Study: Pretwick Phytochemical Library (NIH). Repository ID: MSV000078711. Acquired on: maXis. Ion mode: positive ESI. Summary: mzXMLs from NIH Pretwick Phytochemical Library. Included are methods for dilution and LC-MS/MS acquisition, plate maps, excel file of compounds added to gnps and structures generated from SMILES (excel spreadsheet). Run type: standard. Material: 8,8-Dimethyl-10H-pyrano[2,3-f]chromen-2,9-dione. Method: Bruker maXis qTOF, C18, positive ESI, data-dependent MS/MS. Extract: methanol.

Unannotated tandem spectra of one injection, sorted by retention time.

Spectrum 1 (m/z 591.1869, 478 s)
    135.0037   162
    188.0379   131
    205.0832   204
    259.1120   134
    280.1050   172
    303.9698   156
    310.3391   140
    313.3617   137
    330.9356   150
    367.0755   140
    367.1322   210
    415.9148   166
    424.1871   137
    461.2484   229
    471.5776   140
    479.2599   1000
    480.2589   169
    481.2520   143
    499.9159   140
    517.2939   137
    523.9525   185
    589.3966   296

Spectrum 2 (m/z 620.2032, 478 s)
    144.0728   233
    146.1010   257
    153.1017   225
    168.9349   289
    170.9391   289
    174.1295   233
    188.9588   209
    240.9586   1000
    241.9674   325
    242.9561   370
    311.2864   370
    409.1394   213
    411.1415   341
    425.2577   209
    447.3056   217
    502.4467   245
    537.3938   313
    577.3331   655
    578.3414   478
    579.3240   233
    617.4083   209
    618.3388   317

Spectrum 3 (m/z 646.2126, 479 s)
    130.1571   277
    147.1163   420
    189.1259   251
    216.1398   238
    223.0953   474
    234.1504   346
    244.1324   228
    262.1421   433
    263.1474   333
    280.1532   410
    281.1548   235
    291.1119   584
    302.1339   225
    347.1771   351
    414.2610   523
    441.2892   287
    474.2758   651
    475.2845   361
    534.3074   364
    586.4040   1000
    587.4068   628
    644.4101   344

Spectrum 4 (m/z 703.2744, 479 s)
    182.0522   69
    199.1191   69
    272.1843   65
    325.3944   73
    349.1298   118
    367.1383   110
    392.2725   73
    415.1038   71
    432.1607   75
    462.2547   99
    479.2564   324
    480.2707   102
    517.3272   68
    591.3819   1000
    592.3851   476
    593.3943   123
    594.3885   83
    599.8387   80
    637.5426   66
    647.4642   106
    650.0716   68
    673.4225   69

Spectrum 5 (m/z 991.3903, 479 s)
    153.0526   30
    153.0723   21
    171.0656   26
    223.0642   20
    365.1943   132
    366.2127   43
    409.3253   23
    417.2928   24
    471.1105   22
    472.1084   22
    473.1035   23
    477.1543   22
    477.3174   1000
    478.3196   319
    479.3297   74
    518.5230   22
    537.3903   241
    538.3884   46
    539.3895   39
    989.6423   21

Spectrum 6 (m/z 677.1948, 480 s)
    133.0797   351
    161.9565   246
    181.0465   236
    181.0867   236
    253.0724   555
    261.0784   241
    305.1789   251
    338.0925   241
    361.2383   309
    380.1903   241
    395.1593   267
    505.2751   429
    537.3940   466
    538.3989   456
    545.5839   246
    561.3489   241
    589.3994   267
    606.8982   288
    617.3979   1000
    642.4476   262
    674.4525   461
    675.4411   440

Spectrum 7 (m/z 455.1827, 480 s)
    95.8585   82
    97.0253   174
    111.0471   85
    116.0520   121
    123.0829   230
    125.0544   266
    136.1068   74
    147.9352   152
    153.0337   124
    153.0540   1000
    154.0558   128
    154.9371   82
    155.0585   106
    179.1795   145
    213.0168   82
    252.8773   160
    281.0788   57
    282.0172   124
    313.0978   103
    369.1456   138
    412.1893   121
    427.8849   142

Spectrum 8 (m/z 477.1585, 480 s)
    94.9759   21
    97.0646   26
    107.0510   88
    108.0550   20
    125.0596   269
    135.0435   193
    153.0543   1000
    154.0575   83
    171.0639   354
    172.0695   41
    172.1160   32
    193.0448   59
    227.2874   21
    253.0665   29
    305.1705   122
    306.1737   54
    365.1906   281
    366.1933   77
    367.2018   29
    417.2983   91
    418.3007   75

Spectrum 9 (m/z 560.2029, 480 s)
    163.1103   309
    164.1134   196
    190.1217   254
    191.1235   182
    197.0784   526
    208.1319   356
    218.1164   199
    236.1266   799
    252.1253   229
    254.1383   610
    276.1211   191
    303.1536   298
    305.1667   409
    386.2303   284
    388.2423   813
    389.2459   183
    446.2447   179
    448.2655   627
    498.3529   179
    500.3656   1000
    501.3708   560
    558.3776   335

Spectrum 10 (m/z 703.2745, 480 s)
    103.9799   135
    181.0494   130
    190.7856   156
    251.1240   128
    264.1280   117
    275.1081   128
    367.1382   263
    423.1856   120
    461.2406   457
    462.2576   230
    479.2586   207
    480.2672   286
    499.6944   128
    535.3293   153
    541.1306   135
    591.3852   1000
    592.3904   684
    609.4018   120
    615.8453   133
    685.5005   148
    690.2665   128
    699.4266   133

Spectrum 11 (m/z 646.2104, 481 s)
    133.0615   732
    135.0826   362
    147.1182   721
    216.1359   394
    234.1450   646
    235.1290   449
    241.1110   362
    242.1200   441
    262.1405   551
    300.1162   386
    302.1427   390
    414.2584   543
    441.2813   492
    474.2797   858
    526.3811   681
    534.2898   528
    535.3081   465
    568.4136   504
    586.4098   1000
    587.4268   752
    588.4077   390
    643.4313   480

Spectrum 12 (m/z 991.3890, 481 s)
    135.0432   20
    153.0534   129
    154.0528   20
    171.0649   98
    305.1693   21
    365.1917   87
    366.2033   21
    417.2962   61
    477.3186   1000
    478.3191   260
    479.3224   56
    537.3884   86
    538.3932   26

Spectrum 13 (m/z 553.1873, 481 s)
    124.1141   407
    146.9444   341
    146.9999   333
    153.0503   378
    163.1314   363
    180.1410   326
    190.1253   400
    197.9722   326
    210.7572   370
    215.0844   326
    218.1160   333
    234.1040   385
    236.1270   681
    254.1260   370
    373.7454   341
    378.3998   326
    443.2978   393
    491.3235   437
    548.3632   385
    550.6252   1000
    551.3357   585
    551.6335   555

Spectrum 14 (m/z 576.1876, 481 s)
    116.8984   348
    122.0964   1000
    123.1055   370
    144.0755   296
    153.0552   385
    215.8147   326
    225.1620   289
    240.9583   881
    241.9554   311
    327.3578   311
    409.0921   311
    409.1445   304
    410.1435   296
    411.1357   682
    478.3102   370
    481.1481   296
    510.3482   304
    535.2379   363
    537.2369   430
    538.2407   348
    573.3942   437
    573.4263   674

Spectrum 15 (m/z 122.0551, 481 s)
    106.0655   1000
    106.9086   126
    107.0753   455
    108.0807   273
    120.0809   301

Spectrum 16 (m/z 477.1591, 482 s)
    97.0657   31
    107.0483   130
    108.0533   25
    125.0597   428
    126.0650   49
    135.0442   243
    136.0472   43
    153.0549   1000
    154.0574   75
    155.0649   21
    171.0642   310
    172.0685   33
    193.0439   32
    253.0652   58
    305.1722   177
    306.1759   31
    365.1942   263
    366.1975   44
    417.2952   176
    418.3009   37
    419.3049   21

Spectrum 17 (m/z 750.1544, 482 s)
    387.2097   25
    487.1791   21
    631.4242   22
    653.3170   33
    654.3231   24
    655.3167   29
    693.3489   173
    694.3516   119
    695.3468   82
    696.3537   29
    709.3796   1000
    710.3838   471
    711.3799   485
    712.3831   138
    713.3848   36

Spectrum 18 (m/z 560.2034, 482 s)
    121.1017   149
    163.1100   159
    172.1163   194
    179.0670   166
    190.1207   306
    191.1238   168
    197.0822   273
    206.1148   213
    208.1349   147
    236.1280   885
    237.1359   152
    252.1227   196
    254.1384   245
    276.1212   248
    303.1565   315
    305.1717   236
    388.2431   1000
    389.2442   166
    448.2656   686
    449.2675   306
    500.3714   756
    501.3760   507

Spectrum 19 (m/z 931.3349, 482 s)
    153.0533   123
    154.0565   24
    155.0564   29
    171.0639   94
    188.0986   20
    189.0826   20
    278.1474   22
    305.0962   36
    305.1731   51
    316.7400   23
    365.1921   79
    366.1979   40
    413.2641   21
    417.2918   39
    418.3001   36
    477.3174   1000
    478.3208   241
    479.3248   109
    480.3325   22
    537.3925   57
    538.3961   45
    539.3922   22

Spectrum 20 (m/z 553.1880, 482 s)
    133.0640   97
    144.0831   118
    160.1106   99
    173.0759   114
    196.7674   97
    221.1456   94
    224.9503   103
    236.1281   279
    245.1769   120
    254.1391   118
    254.1645   97
    279.1566   296
    292.1783   101
    298.3461   109
    379.2294   103
    389.9786   97
    391.2849   1000
    392.2836   182
    511.8294   97
    550.6266   380
    551.4106   161
    551.6249   215

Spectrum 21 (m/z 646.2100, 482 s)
    133.0609   730
    174.1266   539
    178.0999   487
    223.0933   565
    234.1501   696
    242.1164   739
    262.1484   713
    262.9072   522
    291.1144   1000
    322.1541   791
    347.1726   669
    348.1823   765
    414.2669   504
    441.2858   643
    474.2813   808
    478.3162   870
    526.3775   783
    576.3694   574
    586.4077   626
    603.4050   661
    643.4232   643
    644.4196   704

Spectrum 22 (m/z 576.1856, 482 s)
    111.1229   512
    122.1023   571
    123.0943   476
    143.0479   476
    165.0924   464
    185.0403   512
    240.9558   762
    244.8124   488
    293.1351   452
    371.1031   524
    371.1648   595
    376.0308   524
    409.1437   690
    411.1427   583
    465.2472   512
    505.0617   571
    519.1907   548
    535.3181   476
    536.2422   655
    573.3630   833
    573.4257   1000
    574.3977   893

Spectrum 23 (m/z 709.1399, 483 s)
    173.0749   549
    190.0389   352
    236.1268   423
    254.1328   296
    258.2614   380
    261.1063   338
    261.1352   296
    290.0424   338
    311.2961   296
    329.2625   366
    473.1624   324
    481.3148   317
    537.4028   563
    554.3957   338
    557.8192   310
    594.3958   345
    693.3486   465
    705.5140   556
    705.5255   394
    706.5146   359
    706.5219   641
    707.4739   1000

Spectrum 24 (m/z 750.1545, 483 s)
    387.2079   29
    487.1831   21
    489.1785   25
    631.4245   26
    653.3185   47
    655.3116   34
    693.3474   172
    694.3500   68
    695.3459   80
    696.3475   37
    709.3797   1000
    710.3834   541
    711.3793   448
    712.3793   156
    713.3796   36

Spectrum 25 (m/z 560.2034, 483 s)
    162.1268   263
    163.1111   164
    190.1218   275
    191.1046   175
    191.1219   148
    197.0798   185
    206.1158   154
    216.1006   267
    234.1100   164
    236.1277   733
    237.1278   179
    239.0924   193
    252.1193   158
    254.1405   286
    276.1176   255
    305.1709   290
    331.1896   148
    388.2456   324
    448.2650   992
    449.2648   164
    500.3679   1000
    501.3701   388

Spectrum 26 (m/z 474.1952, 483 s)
    97.0724   156
    104.9217   134
    107.0526   148
    117.0555   137
    125.0618   463
    153.0537   914
    154.0601   137
    171.0630   474
    173.1175   150
    250.1103   228
    253.0676   178
    273.1770   145
    305.1683   295
    362.0712   170
    362.2293   1000
    363.2343   198
    364.2229   148
    365.1925   700
    366.1852   181
    417.2927   468
    418.3747   134
    429.2694   139

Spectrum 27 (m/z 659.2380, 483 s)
    137.1048   225
    139.1175   256
    223.1433   496
    224.1432   202
    269.1464   614
    270.1499   398
    274.1318   216
    333.1414   821
    334.1267   617
    335.2721   354
    353.2013   349
    357.2507   268
    417.2736   320
    419.2727   236
    463.2777   207
    465.3292   525
    547.3371   498
    548.3376   323
    577.4480   363
    599.4361   1000
    600.4380   550
    601.4297   207

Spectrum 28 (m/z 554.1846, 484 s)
    134.1127   59
    163.1060   67
    172.1107   59
    181.1190   60
    189.0972   94
    190.1243   83
    192.0578   60
    199.0939   59
    216.1030   68
    236.1333   151
    279.1518   213
    291.1615   62
    299.3404   74
    347.9232   66
    391.2829   1000
    392.2827   192
    474.3788   59
    550.6208   84
    551.3418   80
    551.4086   78
    551.6456   110
    552.4019   99

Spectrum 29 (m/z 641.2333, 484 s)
    137.0074   240
    153.0535   213
    160.1179   152
    190.1126   141
    205.1670   243
    214.1233   245
    221.1126   139
    262.1778   192
    283.2554   264
    311.2888   208
    317.1802   317
    365.1932   272
    388.2602   152
    469.2973   149
    472.2624   213
    477.3195   1000
    478.3195   272
    479.3247   136
    553.4081   136
    576.3779   141
    584.3872   203
    639.3917   149

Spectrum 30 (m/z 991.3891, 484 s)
    172.1181   89
    217.1089   107
    308.8932   91
    353.1438   92
    362.2302   129
    403.1639   84
    472.1044   107
    473.0892   105
    474.2531   100
    474.3513   962
    475.3573   435
    476.3532   155
    477.3194   809
    478.3158   252
    479.3273   110
    479.3393   114
    536.3859   100
    537.3920   1000
    538.3943   346
    538.4391   175
    539.3932   203
    989.6459   120
